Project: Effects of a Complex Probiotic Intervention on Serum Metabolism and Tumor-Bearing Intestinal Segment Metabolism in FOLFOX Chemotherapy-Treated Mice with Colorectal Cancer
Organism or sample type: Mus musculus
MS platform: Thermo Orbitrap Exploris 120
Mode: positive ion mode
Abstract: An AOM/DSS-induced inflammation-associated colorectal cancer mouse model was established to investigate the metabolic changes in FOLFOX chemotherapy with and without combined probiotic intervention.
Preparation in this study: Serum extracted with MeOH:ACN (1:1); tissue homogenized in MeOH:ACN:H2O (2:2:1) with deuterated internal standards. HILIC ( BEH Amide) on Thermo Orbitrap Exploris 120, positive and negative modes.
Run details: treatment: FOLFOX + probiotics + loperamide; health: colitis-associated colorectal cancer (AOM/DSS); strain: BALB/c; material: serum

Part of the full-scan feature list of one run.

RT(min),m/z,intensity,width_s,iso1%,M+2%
3.70,174.149,3.7e5,3,-,-
3.70,182.081,3.6e5,3,-,-
3.70,148.074,2.7e5,6,-,-
3.70,134.081,1.9e5,3,-,-
3.70,133.097,1.7e5,5,-,-
3.70,207.014,1.3e5,5,-,-
3.70,167.022,1.1e5,5,-,-
3.70,203.139,1.1e5,5,-,-
3.70,381.073,1.0e5,5,-,-
3.70,188.128,8.8e4,3,-,-
3.70,402.098,8.5e4,5,-,-
3.71,359.092,4.8e5,5,-,-
3.71,214.107,3.5e5,4,-,-
3.71,527.143,2.0e5,4,-,-
3.71,213.123,1.7e5,7,-,-
3.71,172.133,1.5e5,9,-,-
3.71,106.086,1.2e5,14,-,-
3.71,228.196,1.2e5,12,-,-
3.71,91.050,1.1e5,11,-,-
3.73,104.107,2.9e6,3,-,-
3.73,132.102,1.9e6,4,-,-
3.73,316.175,5.0e5,3,-,-
3.73,165.051,1.9e5,38,-,-
3.73,205.086,9.2e4,17,-,-
3.74,304.175,3.6e6,3,-,-
3.74,448.143,3.0e6,3,15,-
3.74,298.064,1.6e6,6,-,-
3.74,118.086,1.4e6,4,-,-
3.74,280.076,6.8e5,5,-,-
3.74,360.125,3.2e5,7,-,-
3.74,101.060,2.8e5,4,-,-
3.74,100.076,2.3e5,5,-,-
3.74,247.129,2.0e5,6,-,-
3.74,198.974,1.8e5,4,-,-
3.75,705.245,2.9e6,3,24,-
3.75,621.220,1.1e6,2,-,-
3.75,619.192,9.6e5,3,-,-
3.75,492.669,5.2e5,3,-,-
3.75,90.034,4.2e5,3,-,-
3.75,664.218,3.9e5,3,-,-
3.75,166.063,2.9e5,3,-,-
3.75,134.300,2.8e5,3,-,-
3.75,161.130,2.7e5,4,-,-
3.75,368.109,2.4e5,4,-,-
3.76,361.087,3.1e6,4,-,-
3.76,501.197,2.6e6,3,-,-
3.76,336.088,2.5e6,4,11,-
3.76,125.000,2.5e6,3,-,-
3.76,530.186,1.7e6,3,43,-
3.76,386.120,1.6e6,4,17,-
3.76,261.605,1.3e6,3,-,-
3.76,283.110,1.3e6,3,-,-
3.76,240.099,1.1e6,3,-,-
3.76,579.683,9.8e5,3,-,-
3.76,522.203,9.1e5,3,-,-
3.76,124.997,8.1e5,3,-,-
3.76,71.072,7.7e5,3,-,-
3.76,262.604,7.7e5,3,-,-
3.76,98.985,5.7e5,3,-,-
3.76,86.095,5.7e5,3,-,-
3.76,344.073,5.5e5,3,-,-
3.76,225.100,4.7e5,4,-,-
3.76,185.101,4.5e5,3,-,-
3.76,86.097,4.0e5,5,-,-
3.76,627.172,4.0e5,3,-,-
3.76,98.982,3.9e5,3,-,-
3.76,273.095,3.3e5,3,-,-
3.76,735.162,3.3e5,3,-,-
3.76,84.697,3.1e5,3,-,-
3.76,685.204,1.4e5,6,-,-
3.77,384.066,2.4e6,3,-,-
3.77,521.181,2.4e6,3,34,-
3.77,404.130,2.3e6,4,17,-
3.77,189.123,2.1e6,3,-,-
3.77,622.173,1.8e6,4,16,-
3.77,521.143,1.6e6,3,-,-
3.77,539.155,1.4e6,3,-,-
3.77,730.245,1.3e6,2,-,-
3.77,426.113,8.1e5,4,-,-
3.77,420.101,7.5e5,3,-,-
3.77,403.135,6.5e5,3,-,-
3.77,383.069,4.4e5,4,-,-
3.77,440.061,3.9e5,5,-,-
3.77,673.221,3.1e5,3,-,-
3.77,385.124,3.1e5,4,-,-
3.77,227.081,2.9e5,5,-,-
3.77,318.077,2.3e5,4,-,-
3.77,167.010,2.2e5,3,-,-
3.77,421.132,2.2e5,6,-,-
3.77,533.122,2.0e5,4,-,-
3.77,614.484,1.7e5,6,-,-
3.78,266.076,1.5e6,3,-,-
3.78,473.143,1.2e6,4,-,-
3.78,432.222,8.2e5,3,-,-
3.78,188.992,8.2e5,3,-,-
3.78,282.050,6.0e5,3,-,-
3.78,509.164,4.2e5,3,-,-
3.78,590.146,4.2e5,3,-,-
3.78,365.070,3.9e5,6,-,-
3.78,244.096,2.4e5,2,-,-
3.78,434.128,2.4e5,6,-,-
3.78,190.071,2.4e5,2,-,-
3.79,416.117,4.5e5,5,-,-
3.79,175.108,4.3e5,4,-,-
3.79,266.038,3.1e5,3,-,-
3.79,184.980,3.0e5,3,-,-
3.79,148.074,1.6e5,7,-,-
3.79,190.098,1.0e5,20,-,-
3.79,758.569,1.0e5,4,-,-
3.79,236.993,1.0e5,2,-,-
3.79,85.048,7.3e4,9,-,-
3.79,110.108,7.3e4,6,-,-
3.81,112.087,6.3e5,9,-,-
3.81,225.207,4.9e5,91,-,-
3.81,477.170,3.5e5,4,-,-
3.81,151.048,2.1e5,8,-,-
3.81,147.070,1.3e5,9,-,-
3.81,423.162,1.2e5,4,-,-
3.81,95.060,1.0e5,19,-,-
3.81,188.103,8.9e4,4,-,-
3.81,212.101,8.0e4,5,-,-
3.81,457.162,7.6e4,15,-,-
3.81,116.082,7.1e4,14,-,-
3.82,170.093,3.1e6,16,8,3
3.82,248.113,3.1e6,2,-,-
3.82,169.058,1.8e6,8,6,-
3.82,216.063,1.5e6,3,-,-
3.82,132.077,9.9e5,16,-,-
3.82,106.050,7.3e5,13,-,-
3.82,133.061,6.6e5,11,-,-
3.82,238.045,5.9e5,3,-,-
3.82,359.125,4.4e5,19,-,-
3.82,260.027,4.0e5,3,-,-
3.82,176.093,3.1e5,3,-,-
3.82,172.083,2.6e5,4,-,-
3.82,113.082,2.6e5,18,-,-
3.82,430.162,2.5e5,16,-,-
3.82,246.134,2.1e5,61,-,-
3.82,152.032,1.9e5,8,-,-
3.82,215.139,1.7e5,4,-,-
3.82,455.188,1.7e5,4,-,-
3.82,87.055,1.6e5,34,-,-
3.82,288.087,1.3e5,18,-,-
3.82,188.035,1.2e5,8,-,-
3.82,149.080,1.2e5,8,-,-
3.82,91.050,1.1e5,19,-,-
3.82,98.071,1.1e5,52,-,-
3.82,188.082,1.0e5,7,-,-
3.82,198.112,9.8e4,5,-,-
3.82,160.097,9.8e4,11,-,-
3.82,173.104,8.2e4,17,-,-
3.83,332.171,5.5e5,3,-,-
3.83,459.288,2.2e5,4,55,-
3.83,147.083,1.6e5,8,-,-
3.83,126.103,1.5e5,20,-,-
3.83,139.062,1.1e5,33,-,-
3.83,177.025,1.0e5,15,-,-
3.83,98.975,8.3e4,19,-,-
3.83,158.093,8.0e4,12,-,-
3.83,247.141,7.9e4,3,-,-
3.84,288.144,6.8e5,2,-,-
3.84,220.067,6.4e5,7,-,-
3.84,177.100,1.2e5,7,-,-
3.84,388.118,1.1e5,5,-,-
3.84,129.066,1.1e5,36,-,-
3.84,205.086,9.2e4,16,-,-
3.84,141.066,6.8e4,8,-,-
3.84,417.145,6.7e4,5,-,-
3.86,276.192,7.2e5,3,-,-
3.86,113.071,2.8e5,9,-,-
3.86,115.087,2.0e5,18,-,-
3.86,288.228,1.2e5,4,-,-
3.86,236.041,1.2e5,8,-,-
3.87,214.059,2.8e6,6,7,7
3.87,383.204,5.6e5,5,17,-
3.87,185.032,5.4e5,8,-,-
3.87,375.099,2.1e5,18,15,-
3.87,141.077,1.2e5,19,-,-
3.87,373.181,1.2e5,5,-,-
3.87,382.058,1.1e5,6,-,-
3.87,155.043,1.1e5,9,-,-
3.87,181.059,1.1e5,7,-,-
3.87,446.136,8.7e4,12,-,-
3.87,199.082,8.1e4,8,-,-
3.87,189.135,7.2e4,18,-,-
3.88,154.074,3.4e6,4,-,-
3.88,175.072,2.0e6,4,7,-
3.88,102.055,6.5e5,10,-,-
3.88,357.214,5.4e5,5,16,-
3.88,418.193,5.1e5,2,-,-
3.88,136.064,4.6e5,4,-,-
3.88,229.130,3.1e5,9,-,-
3.88,192.025,2.9e5,4,-,-
3.88,89.055,2.5e5,4,-,-
3.88,198.038,1.8e5,6,-,-
3.88,107.066,1.4e5,4,-,-
3.88,361.060,1.3e5,2,-,-
3.88,140.118,1.3e5,80,-,-
3.88,676.830,1.3e5,3,-,-
3.88,389.102,1.2e5,4,-,-
